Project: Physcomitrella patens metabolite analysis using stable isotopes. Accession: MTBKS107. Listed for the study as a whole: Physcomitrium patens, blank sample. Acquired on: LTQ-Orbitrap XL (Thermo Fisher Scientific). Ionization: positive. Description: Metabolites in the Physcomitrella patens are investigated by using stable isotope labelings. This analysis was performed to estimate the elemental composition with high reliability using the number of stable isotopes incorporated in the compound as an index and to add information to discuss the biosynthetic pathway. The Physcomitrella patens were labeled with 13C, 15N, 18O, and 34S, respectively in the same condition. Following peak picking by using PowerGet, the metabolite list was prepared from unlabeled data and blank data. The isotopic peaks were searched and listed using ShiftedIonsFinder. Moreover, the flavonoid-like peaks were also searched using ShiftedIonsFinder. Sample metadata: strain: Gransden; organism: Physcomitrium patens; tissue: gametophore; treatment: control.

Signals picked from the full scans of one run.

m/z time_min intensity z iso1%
426.176 18.90 1.9e5 1 26
191.143 18.90 1.7e5 - -
724.265 18.90 1.6e5 1 46
156.151 18.90 1.4e5 - -
155.148 18.90 1.4e5 - -
155.161 18.90 1.3e5 - -
261.087 18.93 3.1e5 1 14
399.129 18.93 1.4e5 1 16
594.230 18.96 8.5e5 1 33
411.729 18.96 3.9e5 2 36
207.156 18.96 2.2e5 2 42
822.450 18.96 1.3e5 1 53
405.234 18.98 9.2e5 1 17
583.721 18.98 5.2e5 2 53
574.715 18.98 2.2e5 2 83
300.199 18.98 1.7e5 - -
411.150 19.01 3.5e5 1 21
643.713 19.04 2.7e5 2 58
669.277 19.04 2.6e5 1 38
302.207 19.04 2.3e5 1 19
591.718 19.04 1.8e5 2 53
459.129 19.04 1.3e5 - -
373.296 19.07 7.0e5 1 23
343.175 19.07 3.8e5 1 16
651.710 19.07 1.5e5 2 60
423.143 19.09 3.8e5 1 19
548.161 19.12 7.9e5 1 26
274.238 19.12 3.8e5 1 14
513.124 19.12 3.2e5 1 22
443.171 19.12 2.7e5 2 42
395.097 19.12 2.4e5 1 18
726.281 19.15 4.8e5 1 38
265.155 19.15 3.1e5 1 13
392.218 19.15 2.3e5 1 22
388.254 19.15 2.2e5 1 16
496.203 19.15 1.4e5 - -
260.258 19.17 3.9e5 1 16
478.182 19.17 2.1e5 1 25
346.197 19.17 1.4e5 - -
295.086 19.20 2.2e5 1 15
574.715 19.20 1.5e5 1 18
213.647 19.20 1.4e5 2 30
556.705 19.23 7.6e5 2 65
588.731 19.23 1.7e5 2 61
555.679 19.23 1.5e5 2 66
302.123 19.23 1.3e5 - -
451.168 19.23 1.3e5 2 56
328.103 19.25 8.0e5 1 16
375.129 19.25 2.6e5 1 22
431.155 19.25 2.3e5 1 21
403.160 19.25 2.3e5 1 23
438.197 19.25 1.9e5 1 23
195.065 19.25 1.4e5 1 11
497.223 19.25 1.4e5 1 29
357.118 19.25 1.3e5 - -
381.139 19.28 3.7e5 1 19
410.166 19.28 3.2e5 1 19
404.155 19.28 2.1e5 - -
363.129 19.28 2.0e5 1 13
786.265 19.28 1.3e5 1 47
398.166 19.30 2.6e5 1 16
466.192 19.30 1.8e5 1 20
449.166 19.30 1.4e5 1 25
685.272 19.32 2.3e5 1 40
472.208 19.32 2.2e5 1 26
621.256 19.35 1.8e5 - -
694.291 19.35 1.7e5 1 33
712.301 19.37 6.9e5 1 36
130.159 19.37 3.4e5 1 11
394.644 19.37 3.2e5 2 35
358.197 19.37 1.9e5 - -
772.286 19.40 6.1e5 1 38
245.186 19.40 5.9e5 1 12
356.654 19.40 3.3e5 2 48
369.118 19.40 2.1e5 1 15
528.211 19.40 1.7e5 1 26
385.190 19.40 1.3e5 - -
411.092 19.45 6.0e5 1 19
259.202 19.45 4.4e5 1 15
429.103 19.45 2.2e5 1 19
181.050 19.45 2.0e5 - -
748.286 19.45 1.4e5 1 39
261.087 19.48 7.8e5 1 14
620.209 19.48 4.8e5 1 35
446.129 19.48 2.8e5 1 19
360.129 19.48 1.8e5 1 19
309.181 19.50 1.3e5 - -
302.123 19.53 3.4e5 1 15
377.146 19.53 2.1e5 - -
415.160 19.53 1.6e5 - -
260.113 19.53 1.4e5 - -
242.102 19.56 2.7e5 1 16
384.186 19.58 5.7e5 - -
367.160 19.58 3.9e5 1 19
249.061 19.58 3.6e5 1 10
317.123 19.58 2.8e5 1 17
309.108 19.58 2.0e5 1 16
885.334 19.58 2.0e5 1 42
327.119 19.58 1.7e5 1 19
412.218 19.58 1.5e5 - -
335.134 19.58 1.3e5 - -
443.171 19.61 6.7e5 2 45
590.303 19.61 2.9e5 1 31
742.275 19.61 1.6e5 1 36
385.317 19.64 8.9e5 1 19
404.228 19.64 6.6e5 1 21
189.127 19.64 6.4e5 1 13
720.334 19.64 3.9e5 1 38
225.149 19.64 2.7e5 1 15
205.649 19.64 2.4e5 2 25
720.261 19.66 4.1e5 1 34
571.746 19.66 3.0e5 2 60
706.246 19.66 2.6e5 1 31
207.138 19.66 2.4e5 1 13
385.639 19.66 1.4e5 2 46
330.239 19.66 1.3e5 - -
390.140 19.69 5.9e5 1 15
373.113 19.69 4.8e5 1 17
369.118 19.69 4.0e5 1 19
571.710 19.69 3.4e5 2 68
351.107 19.69 2.7e5 1 20
333.097 19.72 6.1e5 1 19
355.102 19.72 4.7e5 1 16
319.081 19.72 3.9e5 1 21
337.092 19.72 3.3e5 1 19
375.129 19.72 2.2e5 1 24
564.702 19.72 1.9e5 2 48
358.150 19.72 1.7e5 1 20
387.129 19.72 1.5e5 1 27
215.070 19.72 1.4e5 - -
362.208 19.74 7.3e5 1 22
274.238 19.74 4.4e5 1 14
410.166 19.74 3.4e5 - -
333.145 19.74 1.5e5 - -
432.280 19.77 2.1e5 1 16
788.281 19.77 1.8e5 - -
639.266 19.77 1.6e5 1 31
463.182 19.80 2.8e5 1 20
394.180 19.83 9.2e5 1 22
377.641 19.83 5.0e5 2 40
754.275 19.83 2.3e5 1 41
325.139 19.83 1.5e5 - -
609.256 19.85 4.2e5 1 37
356.654 19.85 2.5e5 2 34
585.054 19.85 1.9e5 - -
283.081 19.88 4.4e5 - -
1078.289 19.88 3.6e5 1 56
377.087 19.88 3.5e5 1 13
1061.262 19.88 3.3e5 - -
495.113 19.88 2.2e5 1 24
908.776 19.88 2.0e5 2 90
147.044 19.88 1.8e5 - -
779.188 19.88 1.7e5 - -
1087.372 19.88 1.6e5 - -
536.270 19.88 1.4e5 1 19
501.233 19.88 1.3e5 - -
590.172 19.88 1.3e5 - -
557.244 19.91 6.9e5 1 22
395.191 19.91 6.6e5 1 17
574.270 19.91 6.5e5 1 20
377.181 19.91 4.0e5 - -
656.767 19.91 2.6e5 2 69
195.088 19.91 1.8e5 - -
380.149 19.91 1.3e5 - -
273.194 19.93 6.4e5 - -
273.241 19.93 5.4e5 2 23
273.188 19.93 3.4e5 - -
273.237 19.93 3.0e5 1 24
273.260 19.93 2.8e5 - -
273.171 19.93 2.5e5 - -
273.174 19.93 2.5e5 2 20
273.265 19.93 2.3e5 1 32
273.167 19.93 2.3e5 - -
273.255 19.93 2.2e5 2 18
621.256 19.93 1.9e5 1 29
273.176 19.93 1.8e5 2 28
274.207 19.93 1.7e5 - -
198.211 19.93 1.5e5 - -
912.288 19.93 1.3e5 1 53
235.180 19.96 5.2e5 - -
817.638 19.96 4.6e5 - -
245.186 19.96 3.9e5 - -
448.145 19.96 1.3e5 - -
273.246 19.99 3.1e5 - -
560.247 19.99 3.1e5 1 19
273.232 19.99 3.0e5 - -
273.249 19.99 2.8e5 - -
273.181 19.99 2.4e5 - -
273.252 19.99 2.3e5 2 17
273.184 19.99 2.2e5 - -
413.108 19.99 1.4e5 - -
444.177 20.01 7.0e5 1 21
430.134 20.01 1.8e5 - -
379.198 20.01 1.6e5 - -
352.103 20.01 1.3e5 - -
299.076 20.04 7.2e5 1 11
337.212 20.04 4.9e5 1 23
163.039 20.04 4.6e5 1 8
483.180 20.04 3.0e5 2 43
390.140 20.04 1.9e5 - -
